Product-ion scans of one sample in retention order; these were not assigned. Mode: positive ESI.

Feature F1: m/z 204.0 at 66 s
<mz>157.9 160.0 160.8 161.9 162.9 175.1 175.9 178.9 179.8 181.0 182.8 183.8 186.0 192.0 194.0 194.7 198.9 203.9</mz>
<intensity>100 6 11 22 73 6 26 4 7 8 15 13 8 6 7 12 6 22</intensity>

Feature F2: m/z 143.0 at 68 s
<mz>98.0 98.9 101.9 109.8 119.9 121.4 121.9 122.9 129.4 131.9 138.4 143.0</mz>
<intensity>3 16 100 7 8 4 2 8 7 6 5 10</intensity>

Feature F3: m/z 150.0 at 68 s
<mz>105.8 122.0 129.1 131.9 138.0 149.9</mz>
<intensity>9 5 100 81 15 6</intensity>

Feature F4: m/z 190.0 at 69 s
<mz>130.0 144.0 144.8 146.0 148.1 149.0 158.0 161.8 166.8 168.9 169.7 171.9 173.2 176.0 178.2 180.5 181.2 190.2</mz>
<intensity>11 25 27 72 28 100 49 8 17 43 20 60 18 14 13 13 7 9</intensity>

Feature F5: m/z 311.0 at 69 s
<mz>265.1 266.8 269.1 269.8 283.9 290.5 292.8 301.8 310.9</mz>
<intensity>13 2 2 6 2 5 100 4 38</intensity>

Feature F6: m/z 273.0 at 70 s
<mz>214.5 227.0 229.0 230.9 231.9 244.9 249.8 252.2 253.1 254.3 255.0 258.6 259.3 261.2 262.8 263.5 264.2 273.0</mz>
<intensity>4 12 9 8 100 9 28 7 9 7 35 7 6 18 5 14 5 7</intensity>

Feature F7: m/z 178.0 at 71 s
<mz>87.8 131.9 133.7 136.9 149.9 156.7 157.4 157.9 160.0 166.3 168.4 177.9</mz>
<intensity>18 45 3 3 11 14 25 100 7 17 3 3</intensity>

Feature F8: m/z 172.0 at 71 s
<mz>71.9 88.9 89.9 125.9 130.9 154.0 172.1</mz>
<intensity>13 100 5 40 5 2 15</intensity>

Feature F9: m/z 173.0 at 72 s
<mz>128.0 130.1 131.9 132.9 150.7 151.7 152.8 155.8 157.0 164.9 173.0</mz>
<intensity>8 2 60 100 2 3 2 4 12 7 3</intensity>

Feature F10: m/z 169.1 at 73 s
<mz>110.9 123.2 125.0 126.0 127.0 127.9 140.9 142.1 145.8 148.2 151.0 152.0 157.2 169.0</mz>
<intensity>25 5 3 5 11 100 2 2 2 4 13 11 3 16</intensity>

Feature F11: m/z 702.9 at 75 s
<mz>362.7 430.7 498.6 566.7 634.6</mz>
<intensity>5 43 12 100 35</intensity>

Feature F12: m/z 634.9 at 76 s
<mz>226.8 362.7 430.8 498.7 566.7</mz>
<intensity>2 10 32 100 46</intensity>

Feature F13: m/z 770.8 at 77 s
<mz>362.8 430.8 498.7 566.7 634.6 702.6</mz>
<intensity>4 13 27 29 100 76</intensity>

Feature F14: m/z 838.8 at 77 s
<mz>430.7 498.8 566.7 634.6 702.5 770.6</mz>
<intensity>9 5 26 19 100 45</intensity>

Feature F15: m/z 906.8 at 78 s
<mz>430.7 498.7 566.7 634.5 702.5 770.5 838.5 872.6 906.5</mz>
<intensity>8 7 10 36 48 100 49 3 5</intensity>

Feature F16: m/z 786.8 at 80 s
<mz>378.7 431.0 446.7 498.8 514.6 566.7 582.6 634.6 650.6 702.7 718.6</mz>
<intensity>4 2 15 3 31 8 34 10 100 11 64</intensity>

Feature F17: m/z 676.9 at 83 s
<mz>242.7 252.9 378.8 430.5 446.3 446.9 472.6 493.0 514.8 520.2 539.7 540.8 566.6 608.6 630.5 635.0 650.5 658.4</mz>
<intensity>10 7 8 12 15 18 14 7 13 18 7 81 12 100 31 7 11 7</intensity>

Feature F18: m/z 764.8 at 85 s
<mz>357.1 424.9 492.4 492.9 513.3 560.8 562.7 628.5 633.5 696.6 717.9 747.4 765.1</mz>
<intensity>3 11 3 19 3 22 3 100 3 50 4 2 3</intensity>

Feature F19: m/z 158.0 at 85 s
<mz>106.9 116.9 157.9</mz>
<intensity>28 100 19</intensity>

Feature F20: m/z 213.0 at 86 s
<mz>88.0 93.8 95.0 118.9 154.9 157.1 163.2 166.4 167.0 169.0 170.2 171.9 185.1 194.1 195.1 196.0 201.0 213.1</mz>
<intensity>8 6 6 7 6 6 8 24 62 10 12 14 20 10 100 7 9 11</intensity>

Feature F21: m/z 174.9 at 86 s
<mz>86.0 87.9 113.1 118.1 129.1 130.0 130.9 132.1 133.1 133.9 144.0 147.2 148.3 153.7 156.1 156.9 158.1 165.2</mz>
<intensity>10 15 11 11 22 27 13 11 32 88 12 39 8 9 63 100 15 85</intensity>

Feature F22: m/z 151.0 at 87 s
<mz>82.8 88.9 109.9 127.9 130.2 132.0 133.0 139.2 151.1</mz>
<intensity>3 10 86 3 100 2 8 14 3</intensity>

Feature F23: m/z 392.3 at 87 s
<mz>148.9 149.9 167.1 168.0 261.7 268.0 278.9 280.0 320.0 323.9 324.7 334.9 346.0 350.6 351.2 373.9 383.7 392.0</mz>
<intensity>100 68 26 14 5 4 24 50 4 5 20 4 8 4 15 24 5 4</intensity>

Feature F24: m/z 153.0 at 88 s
<mz>92.9 107.0 109.0 110.9 111.9 125.0 134.8 136.0 153.0</mz>
<intensity>2 2 3 3 26 23 100 4 8</intensity>

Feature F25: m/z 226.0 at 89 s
<mz>99.9 180.0 185.0 198.1 205.3 206.9 207.9 209.2 216.4 226.1</mz>
<intensity>4 3 13 2 2 3 100 5 3 14</intensity>

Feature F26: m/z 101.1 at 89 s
<mz>55.9 58.9 59.9 72.0 72.9 73.9 82.9 84.0 86.0</mz>
<intensity>6 40 100 8 16 15 53 12 3</intensity>

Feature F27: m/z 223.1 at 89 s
<mz>159.0 176.9 181.9 199.8 205.0 205.8 207.1 214.2 223.0</mz>
<intensity>6 100 26 6 14 3 4 3 2</intensity>

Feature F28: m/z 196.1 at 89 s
<mz>80.9 137.2 138.1 139.0 149.9 151.9 154.0 154.8 161.0 167.9 168.9 172.5 175.1 178.1 179.0 186.6 187.1 196.1</mz>
<intensity>7 7 7 10 27 11 17 100 27 8 10 9 18 47 29 35 20 40</intensity>

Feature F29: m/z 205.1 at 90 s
<mz>71.8 118.0 122.2 135.2 145.0 146.1 147.2 149.0 159.1 161.0 162.1 163.0 177.1 178.0 179.2 187.0 188.0 204.9</mz>
<intensity>4 6 9 4 7 6 8 8 17 12 15 19 13 6 6 100 31 77</intensity>

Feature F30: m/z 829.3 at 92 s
<mz>325.0 486.8 504.6 625.0 648.5 649.1 666.4 732.8 763.1 764.6 793.1 810.8 811.9</mz>
<intensity>100 44 32 3 56 88 8 33 26 20 34 68 43</intensity>

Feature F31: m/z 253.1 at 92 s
<mz>80.9 104.0 130.9 136.9 144.9 148.8 159.0 161.0 170.9 186.9 189.0 197.1 199.0 207.0 216.9 235.0 243.7 244.2</mz>
<intensity>3 10 6 3 6 6 11 2 32 38 9 6 3 4 9 100 7 4</intensity>

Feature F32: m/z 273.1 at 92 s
<mz>205.0 227.0 231.9 237.1 240.9 255.0 256.1 264.1 265.0</mz>
<intensity>100 49 3 15 2 15 3 3 3</intensity>

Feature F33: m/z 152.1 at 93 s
<mz>107.8 110.9 130.6 131.4 134.0 134.9 139.6 140.3 152.0</mz>
<intensity>3 6 12 100 3 4 3 22 3</intensity>

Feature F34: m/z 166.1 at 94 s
<mz>55.9 73.9 74.8 102.0 120.0 124.0 125.0 130.9 138.2 145.5 148.0 148.9 166.0</mz>
<intensity>4 28 80 3 100 3 7 5 4 2 13 73 77</intensity>

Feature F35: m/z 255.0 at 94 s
<mz>87.9 92.9 109.0 127.2 130.2 149.4 156.1 163.0 187.0 187.9 189.0 202.1 211.0 213.2 214.0 219.1 236.1 237.0</mz>
<intensity>100 15 11 8 17 10 12 17 12 9 13 11 19 7 10 16 24 93</intensity>

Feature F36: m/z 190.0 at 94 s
<mz>100.0 104.8 130.1 143.9 145.0 145.9 149.0 154.1 159.0 162.2 168.9 169.5 171.1 172.1 173.1 178.2 189.6 190.2</mz>
<intensity>11 13 29 43 32 17 100 9 9 20 41 36 17 80 90 16 19 34</intensity>

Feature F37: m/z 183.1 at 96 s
<mz>128.9 137.0 138.9 140.9 141.9 146.9 155.0 159.8 164.9 166.0 174.1</mz>
<intensity>4 3 3 2 100 11 6 3 40 6 6</intensity>

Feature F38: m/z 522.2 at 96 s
<mz>324.9 342.6 485.8 486.7 498.9 503.9 504.6 505.2</mz>
<intensity>72 5 13 100 3 3 32 2</intensity>

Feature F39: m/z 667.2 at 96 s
<mz>324.5 325.2 429.2 485.2 486.7 553.3 603.2 605.2 612.8 614.0 614.7 631.2 631.7 632.6 634.0 648.4 649.0 649.6</mz>
<intensity>26 50 19 28 31 16 27 15 19 100 69 52 26 44 37 35 33 26</intensity>

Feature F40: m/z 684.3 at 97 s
<mz>325.0 341.3 376.0 429.1 486.8 502.0 504.8 530.8 579.4 602.4 612.7 624.0 630.7 648.8 649.6 665.4 666.2 666.8</mz>
<intensity>90 3 4 9 52 9 7 7 9 15 16 5 35 15 12 4 3 100</intensity>

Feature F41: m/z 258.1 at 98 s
<mz>103.9 112.1 125.9 169.0 187.0 201.5 211.8 216.9 234.7 239.3 240.0 241.1 248.4 258.0</mz>
<intensity>100 2 14 5 7 2 3 9 3 3 15 5 2 4</intensity>

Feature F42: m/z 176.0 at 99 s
<mz>60.0 89.0 116.9 118.1 121.9 129.9 133.1 134.1 134.9 144.0 146.2 147.9 154.9 157.9 159.0 164.1 167.2 176.1</mz>
<intensity>4 4 2 10 4 30 2 3 4 4 2 15 12 100 12 3 4 13</intensity>

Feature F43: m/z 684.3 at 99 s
<mz>325.2 326.0 480.0 486.8 487.3 487.8 523.1 527.2 534.3 591.6 593.3 613.8 631.9 639.0 649.3 664.3 666.2 667.7</mz>
<intensity>51 41 15 25 48 34 39 24 28 36 16 14 27 22 95 20 36 100</intensity>

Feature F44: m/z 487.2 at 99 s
<mz>244.3 306.2 325.0 341.2 354.2 357.2 387.1 396.7 414.0 427.3 432.8 434.0 441.0 448.9 451.4 467.0 469.0 469.8</mz>
<intensity>11 12 78 9 16 9 84 8 23 14 20 20 45 20 9 8 100 41</intensity>

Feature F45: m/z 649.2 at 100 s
<mz>288.9 325.0 486.9 512.7 527.3 551.2 602.7 610.5 612.8 630.9</mz>
<intensity>21 56 100 4 14 23 25 13 11 30</intensity>

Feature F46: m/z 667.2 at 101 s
<mz>480.0 511.2 552.9 609.7 614.8 650.1</mz>
<intensity>100 77 5 45 35 21</intensity>

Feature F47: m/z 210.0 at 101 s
<mz>86.0 112.2 131.3 139.0 149.1 150.1 154.2 164.1 165.3 167.1 168.9 173.9 192.0 193.0 194.0 200.7 201.6 210.1</mz>
<intensity>3 4 3 4 10 7 7 4 7 4 14 8 100 8 8 4 6 23</intensity>

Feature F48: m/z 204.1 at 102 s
<mz>59.9 84.9 144.1 145.0</mz>
<intensity>15 100 6 90</intensity>

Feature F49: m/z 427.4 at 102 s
<mz>129.0 140.7 166.7 183.2 218.4 244.5 255.0 260.7 269.0 287.1 290.9 306.9 332.7 346.8 362.5 364.1 408.9</mz>
<intensity>23 8 6 3 3 2 3 7 100 37 3 2 3 3 2 3 14</intensity>

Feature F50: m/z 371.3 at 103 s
<mz>111.0 128.9 146.9 203.1 231.0 240.6 241.3 257.1 259.0 307.2 310.2 311.0 314.0 327.0 329.1 353.3 355.0 357.3</mz>
<intensity>11 44 52 4 2 18 3 3 100 2 5 3 3 3 3 6 4 6</intensity>

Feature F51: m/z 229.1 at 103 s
<mz>81.0 116.0 117.0 119.0 128.9 141.0 146.9 151.0 155.1 183.1 184.2 187.0 193.0 196.9 201.1 211.1 212.1 229.2</mz>
<intensity>2 8 2 2 22 4 22 2 6 5 3 4 12 8 4 100 6 14</intensity>

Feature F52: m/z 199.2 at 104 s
<mz>68.9 70.0 81.0 82.0 82.9 84.0 96.8 98.0 108.0 110.0 111.0 111.8 122.0 157.0 157.9 163.1 181.1 199.2</mz>
<intensity>7 6 9 4 10 7 7 11 6 4 12 4 7 5 49 9 42 100</intensity>

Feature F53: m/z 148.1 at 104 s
<mz>57.9 75.7 86.0 87.0 101.9 103.8 105.0 106.1 106.9 118.9 120.0 120.7 129.9 131.1 133.2 147.9</mz>
<intensity>10 3 6 12 14 73 8 10 5 11 19 3 46 7 2 100</intensity>

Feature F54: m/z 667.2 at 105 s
<mz>292.2 324.6 403.1 469.2 550.3 564.4 608.5 610.8 627.8</mz>
<intensity>5 6 15 16 28 12 37 100 15</intensity>

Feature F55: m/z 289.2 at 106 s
<mz>144.9 157.1 162.1 175.2 196.8 207.0 210.9 214.2 216.7 230.0 243.2 245.9 253.6 257.2 258.7 271.1 272.3 274.2</mz>
<intensity>32 21 19 24 14 15 22 37 29 31 17 28 12 38 20 100 23 36</intensity>

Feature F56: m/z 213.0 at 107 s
<mz>69.8 88.0 93.8 96.9 113.1 116.0 128.9 149.2 151.1 153.2 163.1 166.1 166.9 171.8 177.0 194.1 195.0 213.1</mz>
<intensity>4 16 9 6 5 5 5 13 4 12 7 6 17 4 11 9 100 10</intensity>

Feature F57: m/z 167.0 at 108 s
<mz>110.9 121.0 124.9 125.9 139.0 148.9 149.9 167.0</mz>
<intensity>9 3 2 100 3 15 3 27</intensity>

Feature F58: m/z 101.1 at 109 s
<mz>58.8 59.8 72.0 73.1 74.0 79.9 83.0 84.1</mz>
<intensity>33 100 2 10 3 2 52 5</intensity>

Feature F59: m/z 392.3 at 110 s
<mz>120.9 148.9 149.9 166.9 168.0 260.8 261.7 279.0 280.0 330.3 333.3 350.8 374.2</mz>
<intensity>4 100 53 29 5 10 4 8 40 2 3 3 4</intensity>

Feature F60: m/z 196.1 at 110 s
<mz>81.1 84.0 84.9 88.9 95.0 112.2 116.1 133.1 134.8 137.0 149.1 154.0 154.9 161.0 168.2 178.1 179.1 196.1</mz>
<intensity>11 16 10 14 10 10 11 18 9 11 14 14 48 40 9 100 49 93</intensity>

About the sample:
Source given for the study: sea water
MS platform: TSQ Vantage (Thermo Scientific)
Setting: coastal bay, surface water
Method: reverse phase LC, TSQ Vantage SRM, ESI
Material: surface seawater
Title: MetaboLights MTBLS293 - GNPS Metabolites from surface seawater collected in Narragansett Bay
